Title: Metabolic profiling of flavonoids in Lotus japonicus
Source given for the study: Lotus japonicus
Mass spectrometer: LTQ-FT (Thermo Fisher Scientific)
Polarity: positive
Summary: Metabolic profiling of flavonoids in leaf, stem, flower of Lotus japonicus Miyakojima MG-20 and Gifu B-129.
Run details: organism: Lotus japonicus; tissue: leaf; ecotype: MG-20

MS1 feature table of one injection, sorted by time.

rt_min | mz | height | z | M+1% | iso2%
23.22 | 287.161 | 1.6e4 | - | - | -
23.24 | 611.284 | 2.1e4 | - | - | -
23.25 | 378.035 | 5.1e4 | - | - | -
23.25 | 376.038 | 5.0e4 | - | - | -
23.26 | 266.232 | 2.6e4 | - | - | -
23.28 | 249.206 | 3.1e4 | 1 | 17 | -
23.28 | 550.847 | 1.5e4 | - | - | -
23.31 | 279.155 | 2.4e4 | - | - | -
23.32 | 266.232 | 2.7e4 | - | - | -
23.33 | 562.835 | 1.3e4 | - | - | -
23.37 | 1126.617 | 3.1e4 | - | - | -
23.37 | 249.206 | 3.0e4 | - | - | -
23.39 | 376.038 | 5.1e4 | - | - | -
23.40 | 814.987 | 4.0e4 | - | - | -
23.41 | 559.351 | 2.1e4 | - | - | -
23.42 | 816.984 | 4.0e4 | - | - | -
23.42 | 380.032 | 1.6e4 | - | - | -
23.43 | 550.848 | 1.8e4 | - | - | -
23.44 | 540.614 | 2.5e4 | - | - | -
23.44 | 815.992 | 1.7e4 | - | - | -
23.44 | 551.855 | 1.6e4 | - | - | -
23.47 | 266.232 | 2.4e4 | - | - | -
23.48 | 812.990 | 1.9e4 | - | - | -
23.48 | 1141.612 | 1.6e4 | - | - | -
23.48 | 376.038 | 5.2e4 | - | - | -
23.48 | 817.988 | 1.4e4 | - | - | -
23.50 | 260.113 | 1.6e4 | - | - | -
23.54 | 379.883 | 5.6e4 | - | - | -
23.55 | 1141.607 | 3.7e4 | - | - | -
23.56 | 378.035 | 4.9e4 | - | - | -
23.58 | 380.032 | 1.6e4 | - | - | -
23.59 | 266.232 | 2.9e4 | 1 | 17 | -
23.59 | 271.188 | 1.6e4 | - | - | -
23.62 | 1139.580 | 8.7e4 | - | - | -
23.62 | 611.286 | 2.4e4 | - | - | -
23.64 | 380.032 | 1.7e4 | - | - | -
23.65 | 266.232 | 3.0e4 | 1 | 15 | -
23.68 | 610.273 | 4.2e4 | - | - | -
23.69 | 249.206 | 3.1e4 | - | - | -
23.69 | 1101.654 | 1.8e4 | - | - | -
